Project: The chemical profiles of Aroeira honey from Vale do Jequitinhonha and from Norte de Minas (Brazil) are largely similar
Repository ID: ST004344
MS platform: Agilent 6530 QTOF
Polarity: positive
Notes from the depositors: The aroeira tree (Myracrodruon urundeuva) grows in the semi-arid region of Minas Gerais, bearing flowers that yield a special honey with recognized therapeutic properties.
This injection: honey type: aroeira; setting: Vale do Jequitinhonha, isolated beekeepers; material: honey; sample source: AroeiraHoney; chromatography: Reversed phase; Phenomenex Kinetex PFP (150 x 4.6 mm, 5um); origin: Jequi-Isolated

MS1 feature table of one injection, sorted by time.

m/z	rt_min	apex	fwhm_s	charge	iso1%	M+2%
141.090	12.08	1.1e3	8	-	-	-
223.064	12.08	9.8e2	4	-	-	-
160.078	12.10	2.2e3	4	-	-	-
177.957	12.10	1.9e3	5	-	-	-
112.007	12.10	1.9e3	3	-	-	-
209.116	12.10	1.8e3	3	-	-	-
111.010	12.10	1.7e3	6	-	-	-
138.090	12.10	1.6e3	5	-	-	-
241.123	12.10	1.3e3	5	-	-	-
221.078	12.10	1.2e3	5	-	-	-
139.041	12.10	9.2e2	5	-	-	-
299.089	12.12	2.3e3	6	-	-	-
149.045	12.12	2.0e3	5	-	-	-
205.086	12.12	2.0e3	4	-	-	-
413.269	12.12	1.6e3	5	-	-	-
143.001	12.12	1.2e3	5	-	-	-
158.998	12.12	9.7e2	6	-	-	-
167.106	12.12	9.4e2	2	-	-	-
153.091	12.12	9.4e2	4	-	-	-
330.123	12.12	3.7e3	4	-	-	-
335.107	12.12	2.6e3	3	-	-	-
414.269	12.12	1.1e3	2	-	-	-
305.129	12.12	1.0e3	5	-	-	-
261.130	12.12	1.0e3	3	-	-	-
113.964	12.13	2.3e3	7	-	-	-
128.988	12.13	2.3e3	5	-	-	-
